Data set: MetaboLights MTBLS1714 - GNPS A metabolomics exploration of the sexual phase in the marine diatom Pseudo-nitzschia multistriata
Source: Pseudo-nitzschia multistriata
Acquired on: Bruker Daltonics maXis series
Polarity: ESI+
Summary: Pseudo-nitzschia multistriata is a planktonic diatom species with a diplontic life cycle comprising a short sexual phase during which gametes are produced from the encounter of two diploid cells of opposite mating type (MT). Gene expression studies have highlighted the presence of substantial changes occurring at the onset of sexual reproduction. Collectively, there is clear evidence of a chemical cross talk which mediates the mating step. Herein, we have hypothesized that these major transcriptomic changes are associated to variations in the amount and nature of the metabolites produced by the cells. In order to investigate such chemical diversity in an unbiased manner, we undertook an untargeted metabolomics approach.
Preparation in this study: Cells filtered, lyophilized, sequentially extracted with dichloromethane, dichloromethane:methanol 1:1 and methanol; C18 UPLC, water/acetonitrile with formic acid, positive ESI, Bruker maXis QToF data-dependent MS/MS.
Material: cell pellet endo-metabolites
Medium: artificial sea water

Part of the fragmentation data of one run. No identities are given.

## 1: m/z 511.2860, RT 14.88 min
{"data": [[104.107,15],[453.201,8],[511.289,100]]}

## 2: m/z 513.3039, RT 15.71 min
{"data": [[86.096,5],[104.107,15],[125.001,4],[184.074,25],[513.304,100]]}

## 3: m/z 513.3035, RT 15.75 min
{"data": [[86.096,4],[104.107,7],[184.073,13],[513.304,100]]}

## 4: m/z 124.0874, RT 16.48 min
{"data": [[122.097,19],[124.087,100]]}

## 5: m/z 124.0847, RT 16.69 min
{"data": [[83.060,5],[122.096,25],[124.087,100]]}

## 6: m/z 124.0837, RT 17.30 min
{"data": [[83.060,5],[84.960,5],[122.097,23],[124.087,100]]}

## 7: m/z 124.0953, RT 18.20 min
{"data": [[83.060,25],[122.097,100]]}

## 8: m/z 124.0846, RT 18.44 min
{"data": [[83.060,7],[106.065,5],[122.097,35],[124.087,100]]}

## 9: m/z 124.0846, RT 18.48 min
{"data": [[83.060,4],[122.097,26],[124.087,100]]}

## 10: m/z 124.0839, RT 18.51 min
{"data": [[83.061,5],[122.097,30],[124.087,100]]}

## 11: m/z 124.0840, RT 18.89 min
{"data": [[83.060,7],[122.097,28],[124.087,100]]}

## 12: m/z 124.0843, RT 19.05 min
{"data": [[79.054,3],[83.060,4],[122.097,21],[124.087,100]]}

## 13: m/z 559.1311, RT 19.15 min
{"data": [[226.951,6],[559.131,100]]}

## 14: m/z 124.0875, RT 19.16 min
{"data": [[122.097,41],[124.087,100]]}

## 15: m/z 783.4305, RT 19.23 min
{"data": [[226.951,4],[329.027,5],[555.221,8],[783.431,100]]}

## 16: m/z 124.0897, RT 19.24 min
{"data": [[79.054,4],[83.061,5],[122.096,31],[124.087,100]]}

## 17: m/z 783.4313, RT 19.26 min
{"data": [[184.073,4],[270.987,2],[329.028,4],[555.221,4],[783.431,100]]}

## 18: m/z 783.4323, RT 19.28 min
{"data": [[184.075,2],[270.985,2],[329.028,4],[555.222,6],[783.431,100]]}

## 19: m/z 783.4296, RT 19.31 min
{"data": [[168.956,2],[228.976,2],[270.987,2],[288.997,1],[329.028,4],[555.222,5],[556.225,2],[783.432,100]]}

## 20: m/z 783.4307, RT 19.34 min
{"data": [[125.936,1],[198.965,2],[228.975,1],[270.987,2],[286.980,1],[288.997,1],[329.028,4],[555.221,5],[556.225,2],[783.430,100]]}

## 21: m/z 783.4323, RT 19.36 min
{"data": [[182.970,1],[198.965,2],[228.976,1],[270.987,2],[273.181,1],[286.982,1],[329.028,4],[555.223,5],[556.224,1],[783.432,100]]}

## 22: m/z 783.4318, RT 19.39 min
{"data": [[168.955,1],[198.966,1],[228.975,1],[270.987,3],[273.181,1],[286.981,1],[288.997,1],[329.030,4],[555.222,6],[783.432,100]]}

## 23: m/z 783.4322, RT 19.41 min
{"data": [[182.970,1],[198.966,1],[228.976,1],[270.987,2],[288.997,1],[329.029,5],[555.222,5],[556.226,2],[783.432,100]]}

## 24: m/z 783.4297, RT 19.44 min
{"data": [[168.954,1],[198.965,1],[228.976,1],[270.987,2],[286.982,2],[288.997,1],[329.028,4],[555.222,5],[556.227,2],[783.431,100]]}

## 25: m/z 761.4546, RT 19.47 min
{"data": [[325.236,12],[535.435,100],[536.438,32],[537.441,5],[551.251,13],[552.254,3],[761.449,24]]}

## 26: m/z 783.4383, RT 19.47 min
{"data": [[182.971,1],[198.965,1],[228.976,1],[270.986,2],[286.982,1],[288.995,1],[329.029,5],[555.223,5],[556.225,1],[783.432,100]]}

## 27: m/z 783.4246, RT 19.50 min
{"data": [[182.971,1],[198.965,2],[228.975,1],[270.986,2],[286.982,1],[288.998,1],[329.028,5],[555.222,6],[556.224,1],[783.431,100]]}

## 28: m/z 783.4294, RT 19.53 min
{"data": [[125.936,1],[168.955,1],[182.970,1],[198.965,1],[270.986,2],[286.981,2],[329.029,4],[555.222,6],[556.224,2],[783.431,100]]}

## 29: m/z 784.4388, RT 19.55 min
{"data": [[198.965,3],[228.975,3],[270.988,5],[286.982,3],[288.997,3],[329.029,11],[555.221,10],[556.224,3],[561.449,2],[784.435,100]]}

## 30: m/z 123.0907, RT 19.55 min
{"data": [[79.054,10],[123.092,100]]}

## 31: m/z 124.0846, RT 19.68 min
{"data": [[83.061,4],[122.097,35],[124.087,100]]}

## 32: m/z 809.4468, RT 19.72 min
{"data": [[226.952,5],[329.029,6],[809.446,100]]}

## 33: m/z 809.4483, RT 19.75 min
{"data": [[329.029,6],[555.221,4],[809.448,100]]}

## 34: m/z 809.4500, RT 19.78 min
{"data": [[329.029,4],[809.447,100]]}

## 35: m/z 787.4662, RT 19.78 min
{"data": [[325.237,5],[551.250,7],[561.450,100],[562.453,35],[563.458,8],[577.268,10],[785.437,27],[787.465,35]]}

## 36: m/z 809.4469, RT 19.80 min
{"data": [[270.987,3],[329.029,4],[555.222,2],[809.448,100]]}

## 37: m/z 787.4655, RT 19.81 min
{"data": [[325.237,5],[351.252,7],[551.249,9],[561.451,100],[562.454,34],[563.458,7],[577.267,7],[785.435,20],[787.465,28]]}

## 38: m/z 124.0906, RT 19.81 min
{"data": [[83.060,7],[122.097,34],[124.088,100]]}

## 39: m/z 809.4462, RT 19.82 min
{"data": [[329.029,5],[555.220,4],[581.238,2],[809.447,100]]}

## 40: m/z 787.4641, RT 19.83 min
{"data": [[325.235,5],[351.250,5],[551.251,5],[561.451,100],[562.454,30],[563.459,6],[577.269,7],[785.437,15],[787.465,27]]}

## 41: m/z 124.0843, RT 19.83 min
{"data": [[83.061,4],[122.097,33],[124.088,100]]}

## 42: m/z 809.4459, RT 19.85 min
{"data": [[270.987,3],[329.028,7],[555.224,3],[581.239,3],[809.448,100]]}

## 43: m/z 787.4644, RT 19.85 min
{"data": [[325.237,3],[351.252,5],[551.250,7],[561.450,100],[562.454,35],[563.458,6],[577.267,10],[785.433,11],[787.465,31]]}

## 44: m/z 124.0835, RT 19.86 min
{"data": [[83.060,6],[106.065,4],[122.097,33],[124.087,100]]}

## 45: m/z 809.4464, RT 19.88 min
{"data": [[198.966,3],[270.987,3],[329.029,4],[555.223,2],[581.238,2],[809.448,100]]}

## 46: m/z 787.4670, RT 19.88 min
{"data": [[325.235,5],[351.251,6],[551.249,9],[561.449,100],[562.453,35],[563.457,7],[577.265,9],[785.429,6],[787.465,24]]}

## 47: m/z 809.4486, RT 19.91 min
{"data": [[228.974,2],[270.985,3],[329.029,5],[555.222,3],[581.237,3],[809.447,100]]}

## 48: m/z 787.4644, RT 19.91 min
{"data": [[230.994,3],[325.235,4],[351.251,7],[551.250,7],[561.449,100],[562.453,40],[563.457,8],[577.265,7],[785.434,5],[787.465,32]]}

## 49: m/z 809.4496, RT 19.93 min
{"data": [[198.966,2],[270.986,2],[286.981,2],[329.030,4],[555.222,2],[581.239,2],[809.447,100]]}

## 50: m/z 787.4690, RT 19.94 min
{"data": [[325.237,6],[351.251,5],[551.251,7],[561.450,100],[562.454,36],[563.459,6],[577.267,7],[785.439,4],[787.466,25]]}

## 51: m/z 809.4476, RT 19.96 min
{"data": [[182.970,2],[270.986,2],[329.028,5],[555.221,3],[581.238,2],[809.447,100]]}

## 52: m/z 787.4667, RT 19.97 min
{"data": [[325.236,6],[351.252,6],[551.252,8],[561.451,100],[562.454,42],[563.458,10],[577.267,7],[785.436,4],[787.466,28]]}

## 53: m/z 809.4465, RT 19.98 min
{"data": [[198.965,2],[270.987,3],[329.028,4],[555.221,2],[581.238,3],[809.447,100]]}

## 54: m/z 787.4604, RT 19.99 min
{"data": [[325.237,4],[351.253,7],[551.251,8],[561.450,100],[562.453,38],[563.458,8],[577.266,7],[578.270,3],[785.434,4],[787.465,33]]}

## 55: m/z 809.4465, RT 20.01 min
{"data": [[198.965,3],[270.988,3],[329.029,4],[555.223,3],[581.238,4],[809.447,100]]}

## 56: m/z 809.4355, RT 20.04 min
{"data": [[270.986,2],[286.981,2],[329.029,6],[555.222,2],[581.237,2],[809.447,100]]}

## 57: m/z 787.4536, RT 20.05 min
{"data": [[325.236,4],[351.251,4],[551.251,9],[561.450,100],[562.453,32],[563.457,8],[577.266,6],[787.464,29]]}

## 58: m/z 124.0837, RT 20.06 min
{"data": [[77.038,3],[83.061,5],[122.097,25],[124.087,100]]}

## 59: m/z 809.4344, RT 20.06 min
{"data": [[198.966,41],[270.988,41],[329.029,100],[555.223,58],[581.238,47]]}

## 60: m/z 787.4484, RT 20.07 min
{"data": [[226.952,3],[325.236,4],[351.252,6],[551.252,9],[561.450,100],[562.453,37],[563.458,7],[577.266,8],[578.270,3]]}

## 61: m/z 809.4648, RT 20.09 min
{"data": [[329.028,100],[555.223,77],[581.240,41],[583.436,52]]}

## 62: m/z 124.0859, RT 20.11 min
{"data": [[83.060,5],[122.097,29],[124.087,100]]}

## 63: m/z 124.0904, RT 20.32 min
{"data": [[82.065,3],[83.061,6],[122.097,37],[124.088,100]]}

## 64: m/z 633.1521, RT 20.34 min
{"data": [[90.977,12],[158.966,6],[226.952,59],[633.151,100]]}

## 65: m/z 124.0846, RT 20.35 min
{"data": [[83.061,6],[122.097,37],[124.088,100]]}

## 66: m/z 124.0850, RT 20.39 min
{"data": [[82.065,3],[83.061,6],[106.065,3],[122.097,29],[124.088,100]]}

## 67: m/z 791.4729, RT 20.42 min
{"data": [[226.953,6],[311.258,5],[489.248,7],[791.472,100]]}

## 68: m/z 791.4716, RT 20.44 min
{"data": [[489.247,7],[543.293,3],[791.471,100]]}

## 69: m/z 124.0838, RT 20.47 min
{"data": [[83.060,4],[106.065,3],[122.097,31],[124.088,100]]}

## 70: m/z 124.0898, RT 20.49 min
{"data": [[79.054,3],[83.060,8],[107.073,2],[122.097,30],[124.087,100]]}

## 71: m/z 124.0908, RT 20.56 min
{"data": [[83.060,5],[122.097,37],[124.087,100]]}

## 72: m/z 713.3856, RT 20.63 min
{"data": [[270.985,5],[713.389,100]]}

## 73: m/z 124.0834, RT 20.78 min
{"data": [[82.066,2],[83.060,6],[122.097,31],[124.087,100]]}

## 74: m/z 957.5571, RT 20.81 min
{"data": [[957.556,100]]}

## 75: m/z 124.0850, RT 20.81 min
{"data": [[83.060,6],[106.065,5],[122.097,37],[124.087,100]]}

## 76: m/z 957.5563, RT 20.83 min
{"data": [[85.029,2],[97.029,2],[655.330,2],[957.557,100]]}

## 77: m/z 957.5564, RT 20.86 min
{"data": [[957.555,100]]}

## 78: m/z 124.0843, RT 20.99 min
{"data": [[79.054,3],[83.061,6],[106.066,3],[122.097,41],[124.087,100]]}

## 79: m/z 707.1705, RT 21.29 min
{"data": [[226.952,10],[707.170,100]]}

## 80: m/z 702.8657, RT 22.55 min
{"data": [[90.977,40],[158.964,6],[226.952,100],[227.956,4],[294.940,9],[362.928,24],[430.916,9]]}

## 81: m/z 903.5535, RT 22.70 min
{"data": [[90.977,21],[451.215,23],[465.230,29],[503.245,43],[537.250,27],[625.267,67],[626.270,29],[885.554,31],[886.558,21],[903.565,100]]}

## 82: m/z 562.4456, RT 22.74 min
{"data": [[561.400,11],[562.403,4],[562.445,100]]}

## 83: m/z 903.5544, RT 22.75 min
{"data": [[226.953,22],[420.231,22],[451.214,22],[465.229,33],[503.246,38],[537.251,29],[625.267,57],[626.269,23],[885.555,33],[903.565,100]]}

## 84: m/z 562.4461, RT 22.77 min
{"data": [[320.219,3],[562.445,100]]}

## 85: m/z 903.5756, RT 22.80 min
{"data": [[90.977,25],[226.952,23],[465.230,31],[503.247,34],[537.251,31],[625.267,65],[626.269,27],[885.555,37],[886.556,22],[903.565,100]]}

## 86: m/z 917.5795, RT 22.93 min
{"data": [[478.236,16],[479.245,23],[492.252,21],[493.260,16],[537.249,16],[551.267,100],[552.269,38],[639.282,41],[640.286,16],[917.579,73]]}

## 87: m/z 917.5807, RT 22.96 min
{"data": [[433.240,18],[463.214,21],[479.244,32],[492.252,30],[493.256,21],[537.251,22],[551.266,100],[552.270,52],[639.283,50],[917.580,73]]}

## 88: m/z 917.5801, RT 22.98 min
{"data": [[477.229,14],[479.244,30],[492.252,24],[493.259,22],[537.249,18],[551.266,100],[552.270,47],[639.281,48],[640.286,28],[917.579,80]]}

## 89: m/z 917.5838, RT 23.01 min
{"data": [[433.240,17],[463.215,15],[479.244,31],[492.252,31],[493.259,19],[537.250,25],[551.266,100],[552.271,42],[639.283,41],[917.581,73]]}

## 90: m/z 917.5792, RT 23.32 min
{"data": [[463.213,16],[479.244,34],[492.252,23],[493.258,18],[537.250,18],[551.266,100],[552.269,42],[639.281,39],[640.284,18],[917.578,69]]}

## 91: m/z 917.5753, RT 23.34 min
{"data": [[463.213,15],[479.244,27],[492.252,27],[493.259,20],[537.251,21],[551.266,100],[552.271,44],[639.282,49],[640.287,16],[917.580,79]]}

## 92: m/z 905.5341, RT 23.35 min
{"data": [[90.977,40],[226.953,39],[362.928,36],[430.916,31],[493.180,19],[494.187,21],[627.239,100],[628.241,36],[629.237,30],[905.536,20]]}

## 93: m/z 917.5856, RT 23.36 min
{"data": [[478.235,12],[479.244,20],[492.253,24],[493.258,13],[537.250,16],[551.266,100],[552.270,44],[639.282,45],[640.284,15],[917.579,70]]}

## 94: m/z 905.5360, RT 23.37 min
{"data": [[90.977,46],[226.952,34],[362.927,29],[430.915,37],[494.186,22],[567.216,23],[627.238,100],[628.240,37],[629.237,32],[905.536,25]]}

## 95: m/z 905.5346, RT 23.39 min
{"data": [[90.977,37],[226.952,34],[362.928,28],[430.915,31],[494.185,26],[567.217,25],[627.237,100],[628.240,45],[629.235,29],[905.534,22]]}

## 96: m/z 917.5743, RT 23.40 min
{"data": [[463.213,14],[479.245,29],[492.252,27],[493.257,17],[537.249,23],[551.266,100],[552.269,40],[639.282,48],[640.286,17],[917.580,64]]}

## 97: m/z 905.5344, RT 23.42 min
{"data": [[90.977,24],[226.952,29],[362.927,26],[430.915,23],[479.163,20],[567.216,20],[627.237,100],[628.240,38],[629.236,35],[905.535,21]]}

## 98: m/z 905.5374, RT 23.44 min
{"data": [[90.977,20],[226.952,21],[362.927,18],[430.915,24],[494.186,20],[567.216,19],[627.238,100],[628.240,37],[629.237,36],[905.537,22]]}

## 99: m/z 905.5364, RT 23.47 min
{"data": [[90.977,21],[430.915,25],[479.163,21],[493.180,22],[494.187,27],[567.217,24],[627.237,100],[628.240,46],[629.236,37],[905.535,24]]}

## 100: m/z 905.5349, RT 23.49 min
{"data": [[226.952,19],[362.927,21],[493.180,18],[494.187,22],[495.192,18],[567.217,20],[627.237,100],[628.240,42],[629.236,32],[905.536,22]]}

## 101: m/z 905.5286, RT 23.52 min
{"data": [[90.977,24],[362.927,18],[430.914,16],[493.180,16],[494.186,18],[567.216,16],[627.237,100],[628.241,43],[629.236,34],[905.533,20]]}

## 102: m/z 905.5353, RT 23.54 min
{"data": [[226.952,19],[430.915,19],[479.164,18],[493.179,18],[494.186,26],[567.216,20],[627.237,100],[628.239,35],[629.235,38],[905.533,20]]}

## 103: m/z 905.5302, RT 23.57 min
{"data": [[226.952,18],[459.218,19],[479.164,20],[493.180,21],[494.186,24],[567.216,22],[627.237,100],[628.241,31],[629.236,31],[905.534,20]]}

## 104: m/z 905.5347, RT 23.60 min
{"data": [[90.977,18],[479.164,17],[493.180,18],[494.186,23],[495.192,15],[567.216,21],[627.238,100],[628.241,41],[629.237,31],[905.533,21]]}

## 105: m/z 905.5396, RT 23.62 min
{"data": [[430.914,17],[479.164,20],[493.180,23],[494.186,21],[495.192,15],[567.216,19],[627.237,100],[628.240,41],[629.235,31],[905.533,21]]}

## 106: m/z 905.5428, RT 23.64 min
{"data": [[226.952,16],[479.164,17],[493.180,19],[494.187,27],[495.194,16],[567.217,17],[627.238,100],[628.241,39],[629.236,37],[905.535,17]]}

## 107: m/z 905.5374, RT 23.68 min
{"data": [[90.977,15],[226.952,14],[479.165,16],[493.179,21],[494.187,22],[567.216,20],[627.237,100],[628.241,38],[629.236,33],[905.536,19]]}

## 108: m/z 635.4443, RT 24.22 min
{"data": [[90.977,25],[158.965,13],[226.951,100],[362.927,10],[633.454,9],[635.443,23]]}

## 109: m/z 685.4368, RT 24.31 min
{"data": [[685.437,100]]}

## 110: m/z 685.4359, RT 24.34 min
{"data": [[685.436,100]]}

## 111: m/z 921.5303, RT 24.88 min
{"data": [[522.183,8],[537.207,13],[625.223,100],[626.226,39],[627.220,35],[628.223,9],[643.231,33],[644.236,14],[645.235,14],[903.519,16]]}

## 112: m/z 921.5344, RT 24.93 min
{"data": [[537.205,11],[625.223,100],[626.226,36],[627.221,33],[628.223,11],[643.233,39],[644.236,12],[645.232,10],[903.522,14],[904.524,10]]}

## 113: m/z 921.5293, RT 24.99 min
{"data": [[537.207,18],[625.223,100],[626.225,45],[627.222,37],[628.225,9],[642.227,9],[643.234,35],[644.235,15],[645.231,13],[903.519,18]]}

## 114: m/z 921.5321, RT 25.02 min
{"data": [[537.206,11],[625.223,100],[626.226,34],[627.221,30],[628.224,9],[643.233,36],[644.235,16],[645.232,9],[903.520,15],[904.523,10]]}

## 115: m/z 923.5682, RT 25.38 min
{"data": [[508.186,8],[522.203,17],[523.208,11],[537.226,41],[538.230,16],[613.243,14],[614.245,7],[645.268,52],[646.272,17],[923.568,100]]}

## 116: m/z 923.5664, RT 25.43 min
{"data": [[508.187,7],[522.204,22],[523.208,10],[537.227,35],[538.229,15],[613.244,14],[645.270,58],[646.274,26],[647.276,6],[923.567,100]]}

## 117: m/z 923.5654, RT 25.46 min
{"data": [[508.187,6],[522.203,12],[523.208,6],[537.228,30],[538.231,10],[613.243,12],[645.270,50],[646.274,21],[647.275,4],[923.568,100]]}

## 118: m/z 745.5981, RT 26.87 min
{"data": [[226.953,4],[745.597,100]]}
